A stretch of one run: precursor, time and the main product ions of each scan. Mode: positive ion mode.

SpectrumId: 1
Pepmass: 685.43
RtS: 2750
mz: [685.44, 615.49, 343.21, 270.98, 315.22, 648.90, 620.52, 162.13, 362.94, 683.43, 276.94, 681.52, 362.92, 544.88, 616.51, 617.51, 683.76, 226.95, 367.06, 453.80, 683.46, 311.30, 362.97, 685.43, 618.50, 681.42, 683.44, 216.92, 621.92, 430.91, 547.98, 617.59, 618.19, 665.61, 685.55, 451.28]
intensity: [999, 575, 431, 397, 397, 335, 329, 322, 322, 308, 287, 280, 274, 274, 267, 267, 267, 260, 260, 260, 260, 253, 253, 253, 246, 246, 246, 240, 240, 233, 233, 233, 233, 233, 233, 226]

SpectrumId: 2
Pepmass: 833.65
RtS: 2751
mz: [226.95, 833.65, 184.07, 831.66, 831.59, 830.65, 265.20, 695.83, 650.59, 182.49, 364.95, 652.33, 656.64, 362.94, 208.00, 634.88, 776.59, 146.98, 473.93, 526.43, 763.58, 702.87, 744.47, 430.90, 491.11, 785.62, 790.30, 651.61, 829.83, 158.96, 494.27, 361.05, 443.39, 830.77, 542.93, 643.13]
intensity: [999, 726, 636, 507, 500, 484, 447, 447, 439, 409, 379, 371, 371, 363, 356, 356, 356, 348, 340, 340, 340, 333, 333, 325, 325, 325, 325, 318, 318, 310, 310, 303, 303, 303, 295, 295]

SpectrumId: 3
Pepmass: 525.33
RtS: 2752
mz: [525.28, 525.33, 522.59, 523.59, 491.29, 486.21, 201.10, 522.85, 379.20, 525.20, 455.86, 500.32, 486.18, 489.29, 251.12, 313.04, 522.98, 525.37, 284.73, 523.35, 255.93, 268.30, 489.17, 499.98, 412.00, 523.42, 258.28, 525.23, 461.00, 322.97, 413.04, 404.36, 184.90, 267.86, 475.97]
intensity: [999, 841, 774, 496, 428, 406, 390, 376, 360, 338, 330, 323, 315, 308, 300, 300, 300, 300, 293, 293, 285, 285, 285, 285, 278, 270, 255, 248, 240, 225, 225, 203, 195, 195, 195]

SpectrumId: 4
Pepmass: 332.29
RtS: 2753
mz: [332.33, 171.09, 180.15, 265.97, 155.33, 250.05, 332.36, 135.12, 197.97, 159.12, 240.26, 193.05, 248.91, 241.29, 245.05, 240.90, 166.99, 129.98, 316.22]
intensity: [999, 437, 414, 377, 355, 326, 311, 303, 303, 296, 274, 266, 259, 252, 215, 104, 96, 81, 67]

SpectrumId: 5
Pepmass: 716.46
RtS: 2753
mz: [716.45, 132.99, 302.69, 711.44, 714.46, 686.81, 577.51, 577.48, 407.21, 716.68, 638.88, 175.73, 215.11, 248.25, 477.32, 525.36, 624.86, 649.66, 578.53, 647.37, 302.53, 306.54, 357.04, 573.16, 153.13, 637.69, 174.94, 184.08, 309.99, 362.94, 447.89, 572.86, 648.41, 225.23, 567.51, 578.50]
intensity: [999, 610, 515, 492, 452, 412, 404, 397, 381, 372, 365, 357, 357, 349, 349, 349, 349, 349, 341, 341, 333, 325, 325, 325, 317, 317, 309, 309, 301, 301, 301, 285, 285, 278, 278, 269]

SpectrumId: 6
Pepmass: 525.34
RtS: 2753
mz: [525.33, 500.98, 523.59, 525.29, 500.31, 499.98, 142.94, 507.53, 522.61, 461.97, 438.21, 457.20, 155.14, 525.43, 449.33, 488.33, 522.85, 294.14, 337.15, 417.33, 389.24, 489.33, 525.59, 441.15, 461.20, 525.38, 441.22, 109.08, 49.98, 388.18, 319.06, 378.71, 395.72, 437.30, 487.22, 504.53]
intensity: [999, 488, 390, 385, 356, 344, 339, 304, 304, 299, 264, 264, 253, 253, 247, 241, 241, 235, 230, 230, 224, 212, 212, 207, 201, 190, 178, 166, 161, 161, 155, 155, 155, 155, 155, 155]

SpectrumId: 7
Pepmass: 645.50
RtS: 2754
mz: [645.50, 629.59, 264.28, 262.25, 383.27, 642.49, 75.55, 137.81, 626.60, 389.28, 645.60, 643.51, 645.56, 342.32, 643.41, 443.19, 175.03, 643.45, 543.46, 184.08, 430.90, 222.96, 229.00, 263.26, 226.94, 282.27, 443.27, 471.35, 283.27, 399.13, 628.60, 242.92, 612.44, 144.99, 400.85, 517.66]
intensity: [999, 543, 475, 450, 437, 431, 418, 412, 412, 387, 350, 343, 337, 331, 331, 325, 312, 312, 300, 293, 293, 287, 287, 287, 281, 281, 281, 281, 269, 269, 269, 262, 262, 256, 256, 256]

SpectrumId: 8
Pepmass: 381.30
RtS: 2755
mz: [381.30, 379.27, 381.13, 158.97, 175.98, 74.68, 285.09, 381.25, 336.28, 258.62, 199.83, 209.05, 106.95, 293.07, 346.07, 243.94, 216.07, 244.02, 226.95, 95.02, 381.20, 381.36, 180.05, 315.56, 335.95, 159.07, 91.40, 207.79, 208.63]
intensity: [999, 301, 237, 197, 197, 185, 185, 185, 180, 177, 160, 152, 148, 144, 140, 136, 128, 128, 120, 116, 116, 116, 76, 72, 64, 32, 24, 24, 24]

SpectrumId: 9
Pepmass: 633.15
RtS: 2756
mz: [226.95, 633.45, 430.91, 158.97, 633.15, 633.24, 631.43, 631.57, 362.93, 632.92, 592.37, 630.57, 123.04, 157.01, 567.52, 285.01, 139.07, 315.18, 362.96, 569.33, 433.20, 452.89, 485.05, 364.93, 440.17, 334.96, 631.52, 362.53, 432.94, 563.45, 362.87, 497.35, 567.89, 631.31, 633.19, 596.35]
intensity: [999, 861, 795, 703, 703, 480, 421, 421, 401, 381, 355, 315, 309, 289, 289, 283, 276, 276, 276, 276, 270, 270, 263, 256, 256, 250, 250, 243, 243, 243, 237, 237, 237, 237, 237, 230]

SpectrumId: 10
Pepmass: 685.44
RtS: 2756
mz: [683.52, 685.42, 320.19, 193.02, 211.09, 175.12, 466.92, 685.52, 650.92, 381.30, 619.52, 616.58, 337.28, 371.17, 213.12, 226.94, 493.97, 552.35, 632.20, 617.55, 486.39, 616.50, 650.43, 617.60, 663.35, 322.05, 322.94, 683.49, 685.57, 280.26, 616.53, 682.32, 341.31, 617.07, 617.50, 372.16]
intensity: [999, 897, 764, 652, 601, 581, 571, 540, 530, 520, 510, 479, 449, 449, 438, 438, 438, 438, 418, 408, 398, 398, 398, 387, 387, 377, 377, 377, 377, 367, 367, 357, 347, 347, 347, 326]

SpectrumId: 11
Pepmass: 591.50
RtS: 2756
mz: [589.40, 591.52, 591.37, 489.32, 588.44, 527.93, 588.49, 550.36, 264.27, 576.55, 347.20, 591.45, 591.86, 173.10, 310.32, 555.33, 589.52, 164.91, 250.18, 251.18, 409.37, 591.49, 588.54, 591.50, 247.24, 522.41, 520.45, 533.21, 577.60, 520.40, 576.36, 139.07, 588.28, 226.95, 529.37, 242.92]
intensity: [999, 591, 471, 440, 392, 384, 352, 344, 336, 312, 304, 304, 296, 288, 280, 280, 280, 272, 272, 272, 272, 272, 264, 264, 248, 248, 240, 216, 216, 208, 208, 192, 192, 176, 176, 168]

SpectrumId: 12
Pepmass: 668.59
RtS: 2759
mz: [668.60, 665.52, 665.57, 666.52, 226.96, 331.86, 600.30, 294.94, 198.98, 633.39, 197.58, 636.89, 666.62, 215.17, 270.98, 361.27, 362.33, 583.48, 397.34, 462.91, 265.97, 329.87, 362.26, 567.00, 665.79, 312.29, 429.61, 474.94, 662.19, 668.45, 648.63, 609.37, 362.92, 370.87, 411.91, 582.10]
intensity: [999, 461, 432, 368, 362, 321, 292, 251, 240, 240, 234, 234, 234, 228, 228, 228, 228, 228, 216, 216, 210, 210, 210, 210, 210, 205, 205, 199, 199, 199, 193, 187, 181, 175, 175, 175]

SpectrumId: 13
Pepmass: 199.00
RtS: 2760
mz: [148.98, 130.97, 199.00, 158.97, 149.98, 150.98, 100.08, 56.97, 66.81, 149.01, 130.98, 103.80, 158.93, 171.99, 169.07, 170.04, 197.12, 184.11, 159.00, 188.98, 199.13, 56.82, 59.63, 178.98, 166.99, 151.86, 129.17, 73.65, 159.60, 160.96, 130.31, 149.33, 130.11, 148.71, 160.76]
intensity: [999, 546, 519, 413, 298, 294, 245, 179, 179, 172, 162, 152, 149, 149, 146, 146, 142, 136, 132, 132, 126, 122, 106, 96, 93, 89, 83, 73, 63, 53, 50, 43, 36, 36, 33]

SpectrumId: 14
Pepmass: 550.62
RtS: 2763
mz: [550.63, 547.37, 519.32, 527.94, 481.29, 170.71, 550.38, 267.40, 430.37, 142.94, 547.84, 211.18, 481.24, 548.49, 223.07, 373.34, 548.85, 347.14, 518.84, 480.42, 547.34, 548.35, 550.72, 245.13, 268.27, 547.30, 493.25, 550.88, 185.03, 536.26, 548.68, 414.92, 547.50, 328.32, 518.33, 509.25]
intensity: [999, 917, 884, 884, 852, 835, 835, 802, 802, 770, 753, 737, 737, 672, 655, 655, 655, 639, 639, 622, 622, 622, 606, 590, 590, 590, 573, 573, 540, 540, 540, 508, 508, 475, 459, 442]

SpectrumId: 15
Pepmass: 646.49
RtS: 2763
mz: [646.49, 264.28, 443.21, 644.60, 616.41, 643.58, 643.53, 577.46, 630.61, 575.43, 646.58, 508.26, 341.29, 240.09, 603.12, 628.59, 138.99, 563.44, 576.88, 643.41, 516.30, 605.62, 216.93, 454.38, 306.07, 264.26, 562.28, 171.09, 577.12, 581.32, 610.23, 642.59, 644.61, 646.39, 375.30, 347.16]
intensity: [999, 414, 414, 392, 342, 337, 293, 282, 282, 265, 265, 260, 254, 249, 249, 243, 237, 237, 232, 232, 226, 226, 221, 221, 215, 210, 210, 204, 204, 204, 204, 204, 204, 204, 199, 193]

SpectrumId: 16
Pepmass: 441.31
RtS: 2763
mz: [441.32, 371.16, 315.15, 372.16, 439.29, 280.78, 439.30, 410.28, 439.35, 251.02, 269.98, 403.32, 439.15, 441.20, 243.13, 373.15, 355.00, 129.98, 330.99, 371.26, 399.26, 439.31, 364.86, 424.72, 399.23, 438.25, 56.82, 268.95]
intensity: [999, 500, 380, 340, 340, 320, 273, 266, 253, 226, 226, 226, 226, 226, 220, 213, 206, 200, 193, 186, 180, 173, 166, 166, 153, 153, 40, 40]

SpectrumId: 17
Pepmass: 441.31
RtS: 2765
mz: [441.32, 441.29, 439.79, 142.08, 392.84, 439.31, 297.01, 301.47, 306.93, 371.17, 373.30, 438.33, 438.23, 438.78, 128.10]
intensity: [999, 531, 400, 289, 276, 255, 248, 241, 241, 220, 207, 186, 145, 96, 41]

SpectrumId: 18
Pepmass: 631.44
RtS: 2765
mz: [226.95, 362.93, 631.45, 430.92, 357.15, 631.42, 139.98, 631.56, 294.95, 596.39, 450.73, 554.25, 66.01, 562.36, 612.40, 135.00, 227.00, 358.98, 592.43, 224.06, 629.44, 498.92, 627.67, 330.47, 563.53, 595.93, 629.54, 557.49, 158.97, 90.97, 486.32, 490.21, 631.38, 275.34, 561.04, 629.39]
intensity: [999, 670, 599, 594, 578, 340, 335, 313, 259, 254, 243, 243, 238, 238, 238, 232, 227, 227, 221, 216, 216, 211, 211, 205, 205, 205, 205, 200, 194, 189, 189, 189, 189, 184, 184, 184]

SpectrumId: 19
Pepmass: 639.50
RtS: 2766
mz: [639.50, 227.94, 371.16, 158.96, 283.26, 636.37, 574.40, 117.09, 283.30, 226.95, 637.55, 498.29, 311.29, 639.39, 421.95, 573.42, 637.44, 569.31, 362.92, 470.83, 625.23, 636.53, 269.30, 560.80, 171.02, 365.93, 495.44, 582.86, 507.15, 135.00, 559.00, 283.47, 538.78, 580.85, 636.58, 575.13]
intensity: [999, 466, 415, 406, 398, 398, 390, 381, 364, 356, 356, 330, 322, 322, 313, 313, 313, 305, 288, 288, 288, 288, 279, 271, 262, 262, 262, 262, 237, 229, 229, 220, 220, 212, 203, 186]

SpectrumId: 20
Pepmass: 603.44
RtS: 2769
mz: [603.47, 601.47, 603.43, 265.96, 469.92, 601.54, 569.35, 430.91, 195.00, 420.18, 600.29, 197.03, 333.95, 410.31, 438.79, 129.99, 600.37, 207.21, 537.21, 600.85, 601.73, 226.95, 347.27, 576.63, 471.81, 130.74, 135.00, 251.08, 261.15, 577.26, 292.06, 308.90, 603.04, 322.20, 401.93, 517.39]
intensity: [999, 807, 756, 367, 322, 322, 299, 293, 288, 277, 277, 271, 265, 254, 254, 248, 248, 243, 243, 243, 243, 226, 226, 226, 215, 209, 209, 209, 209, 209, 198, 198, 198, 192, 192, 192]

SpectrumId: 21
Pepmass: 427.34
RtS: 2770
mz: [427.34, 226.96, 189.81, 424.78, 133.05, 128.87, 113.81, 323.10, 165.08, 254.05, 49.10, 149.05, 158.97, 360.32, 243.95, 425.39, 270.98, 425.32, 151.06, 198.38, 362.93, 219.58, 378.91, 424.45, 384.96, 425.27, 288.93, 408.38, 140.48, 236.37, 325.99, 411.14, 427.26, 283.15]
intensity: [999, 740, 370, 370, 363, 335, 328, 321, 314, 307, 300, 293, 286, 286, 280, 272, 265, 265, 259, 251, 245, 238, 238, 230, 217, 217, 203, 182, 175, 168, 161, 161, 105, 98]

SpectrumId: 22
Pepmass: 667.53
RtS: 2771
mz: [667.51, 667.53, 135.00, 665.55, 632.43, 665.51, 235.14, 664.55, 270.99, 667.52, 641.38, 665.33, 158.98, 253.18, 620.91, 199.01, 161.95, 362.93, 311.29, 499.11, 533.26, 600.57, 654.60, 657.77, 489.27, 600.23, 667.34, 312.30, 582.84, 189.01, 665.63, 430.91, 226.95, 282.28, 664.22, 667.62]
intensity: [999, 974, 537, 506, 419, 419, 413, 389, 345, 339, 321, 302, 296, 296, 284, 271, 265, 253, 247, 234, 234, 234, 234, 228, 222, 222, 222, 216, 216, 204, 204, 197, 191, 191, 191, 191]

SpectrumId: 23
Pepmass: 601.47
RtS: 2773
mz: [601.47, 226.95, 265.18, 480.62, 197.01, 517.35, 569.35, 143.50, 515.36, 601.40, 263.07, 430.95, 158.96, 352.85, 540.21, 409.36, 599.37, 580.50, 599.38, 352.90, 450.28, 456.81, 463.20, 465.23, 565.71, 498.89, 205.20, 395.66, 581.37, 261.06, 601.36, 536.03, 571.89, 333.94, 478.63, 129.99]
intensity: [999, 255, 216, 211, 198, 198, 198, 189, 189, 189, 180, 180, 176, 176, 176, 172, 167, 163, 163, 158, 158, 154, 154, 150, 150, 145, 136, 136, 132, 128, 128, 123, 123, 114, 114, 110]

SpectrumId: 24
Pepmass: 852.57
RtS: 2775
mz: [852.57, 784.61, 725.50, 146.98, 601.52, 726.53, 850.69, 579.54, 784.59, 558.84, 852.65, 807.99, 726.48, 602.50, 452.19, 763.61, 232.92, 786.60, 65.74, 144.84, 697.21, 775.56, 785.59, 830.12, 226.96, 582.94, 583.95, 682.48, 811.05, 810.63, 133.09, 184.07, 185.09, 784.69, 311.92, 581.52]
intensity: [999, 542, 457, 431, 406, 380, 320, 273, 265, 260, 243, 226, 209, 205, 201, 201, 196, 196, 192, 192, 192, 192, 192, 192, 188, 188, 188, 188, 188, 184, 179, 179, 179, 179, 175, 175]

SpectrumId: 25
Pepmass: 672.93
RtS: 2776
mz: [670.60, 672.93, 669.45, 669.62, 640.21, 265.71, 670.45, 672.63, 604.55, 254.90, 348.28, 643.41, 265.96, 537.92, 669.52, 158.97, 670.56, 469.92, 668.66, 401.94, 498.88, 500.92, 602.45, 459.82, 668.56, 607.33, 163.72, 670.92, 227.96, 461.16, 537.37, 670.75, 157.10, 424.24, 608.28, 639.37]
intensity: [999, 974, 500, 462, 345, 327, 327, 314, 290, 277, 277, 277, 271, 271, 271, 265, 265, 253, 253, 240, 234, 234, 234, 228, 228, 216, 210, 210, 203, 203, 203, 203, 197, 197, 197, 197]

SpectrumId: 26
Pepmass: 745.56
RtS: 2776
mz: [603.53, 226.95, 745.57, 54.15, 745.52, 673.43, 258.50, 364.03, 164.00, 267.27, 634.88, 533.43, 619.73, 149.13, 425.26, 745.33, 698.79, 603.35, 604.53, 158.96, 606.53, 170.71, 537.91, 608.87, 184.08, 306.27, 582.89, 427.46, 700.47, 268.26, 605.52, 109.11, 162.13, 265.26, 329.18, 716.98]
intensity: [999, 516, 336, 289, 289, 279, 251, 251, 246, 241, 237, 232, 232, 227, 223, 223, 218, 213, 208, 204, 204, 199, 199, 199, 194, 194, 194, 189, 189, 185, 185, 180, 175, 175, 175, 175]

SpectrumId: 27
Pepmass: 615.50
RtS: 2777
mz: [615.50, 615.56, 613.54, 271.93, 350.21, 612.40, 459.23, 613.33, 376.92, 529.73, 612.92, 613.46, 230.92, 313.28, 401.28, 596.46, 353.15, 546.85, 226.96, 519.94, 601.48, 615.25, 615.39, 343.22, 546.55, 546.25, 613.24, 613.41, 404.93, 476.94, 511.62, 612.36, 133.69, 436.20, 547.37, 615.63]
intensity: [999, 666, 478, 444, 427, 401, 376, 367, 350, 350, 333, 333, 316, 316, 316, 316, 299, 282, 273, 265, 265, 256, 256, 248, 248, 239, 239, 239, 230, 230, 230, 230, 222, 213, 213, 205]

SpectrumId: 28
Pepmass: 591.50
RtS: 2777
mz: [589.39, 591.50, 591.53, 264.27, 589.43, 588.42, 591.37, 206.04, 523.13, 591.31, 589.80, 79.28, 282.28, 453.14, 589.47, 376.19, 589.52, 252.27, 284.27, 386.16, 236.09, 576.57, 162.93, 567.32, 589.57, 591.41, 591.63, 577.57, 439.17, 511.28, 457.04, 410.25, 588.41, 582.59, 589.33, 496.00]
intensity: [999, 772, 690, 585, 585, 455, 406, 382, 382, 366, 357, 349, 341, 317, 309, 300, 292, 284, 284, 284, 276, 268, 244, 227, 227, 227, 227, 203, 195, 195, 187, 171, 171, 162, 154, 130]

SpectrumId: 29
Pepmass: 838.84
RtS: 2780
mz: [226.95, 835.50, 838.55, 836.69, 702.87, 834.67, 430.93, 158.96, 294.93, 838.69, 651.57, 634.85, 651.52, 836.61, 566.93, 184.08, 523.48, 362.92, 461.29, 770.69, 146.98, 227.95, 270.99, 91.05, 136.11, 773.28, 799.52, 810.57, 835.66, 808.01, 705.61, 559.67, 589.14, 778.61, 631.55, 775.59]
intensity: [999, 704, 640, 577, 538, 538, 487, 480, 468, 455, 442, 435, 423, 410, 397, 365, 346, 340, 333, 320, 314, 307, 307, 301, 301, 301, 301, 301, 301, 295, 288, 282, 282, 282, 275, 275]

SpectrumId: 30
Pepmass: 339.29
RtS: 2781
mz: [339.29, 226.95, 337.23, 337.33, 135.01, 327.18, 322.31, 99.21, 297.22, 337.19, 196.25, 339.22, 321.21, 84.28, 112.03, 150.45, 243.63]
intensity: [999, 478, 452, 426, 417, 417, 408, 400, 278, 261, 252, 226, 217, 52, 52, 52, 52]

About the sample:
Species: Mus musculus
Mass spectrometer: maXis
Study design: Mass spectrometry of mouse samples from a maternal immune stimulation model of autism. Samples cover feces, intestine, cecum, brain and serum, plus plant feed and control runs.
Material: intestine
Dataset: Autism MIA mouse model 20140808
Accession: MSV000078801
